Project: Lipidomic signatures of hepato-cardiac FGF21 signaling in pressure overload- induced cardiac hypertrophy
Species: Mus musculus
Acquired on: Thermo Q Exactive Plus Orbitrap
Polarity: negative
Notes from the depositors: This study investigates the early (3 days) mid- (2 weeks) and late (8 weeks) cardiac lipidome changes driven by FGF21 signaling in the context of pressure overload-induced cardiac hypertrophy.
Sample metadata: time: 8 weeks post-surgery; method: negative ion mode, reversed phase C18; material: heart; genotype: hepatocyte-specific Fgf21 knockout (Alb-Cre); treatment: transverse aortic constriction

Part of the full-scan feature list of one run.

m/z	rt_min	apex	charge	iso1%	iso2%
174.9978	16.81	6.1e4	-	-	-
303.0075	16.81	6.1e4	-	-	-
162.8379	16.82	6.6e4	-	-	-
675.0476	16.84	6.8e4	-	-	-
158.8919	16.85	2.9e5	-	-	-
321.8147	16.85	7.0e4	-	-	-
541.0510	16.86	5.9e4	-	-	-
481.0131	16.88	6.4e4	-	-	-
467.0340	16.88	6.2e4	-	-	-
181.0530	16.88	6.2e4	-	-	-
679.0598	16.88	6.1e4	-	-	-
705.0579	16.88	6.0e4	-	-	-
230.9883	16.89	7.9e4	-	-	-
399.0270	16.89	6.4e4	-	-	-
445.0120	16.89	6.0e4	-	-	-
156.9798	16.90	8.0e4	-	-	-
199.8503	16.91	1.5e5	-	-	-
218.8773	16.91	1.1e5	-	-	-
363.0095	16.91	6.4e4	-	-	-
509.0445	16.91	6.1e4	-	-	-
443.0164	16.91	6.0e4	-	-	-
250.9949	16.92	1.2e5	-	-	-
615.0466	16.92	6.1e4	-	-	-
385.0315	16.92	5.9e4	-	-	-
429.0371	16.92	6.5e4	-	-	-
397.0114	16.92	5.9e4	-	-	-
289.0119	16.94	9.6e4	-	-	-
367.0042	16.94	7.0e4	-	-	-
212.9974	16.95	8.2e4	-	-	-
746.6151	16.96	1.3e5	-	-	-
485.0247	16.96	8.0e4	-	-	-
223.0193	16.96	6.4e4	-	-	-
609.5583	16.97	7.3e4	-	-	-
565.0491	16.97	7.0e4	-	-	-
230.9877	16.97	6.6e4	-	-	-
301.0119	16.97	6.5e4	-	-	-
569.0244	16.99	6.0e4	-	-	-
176.8583	17.03	2.7e5	-	-	-
218.8773	17.03	1.0e5	-	-	-
268.9857	17.03	7.1e4	-	-	-
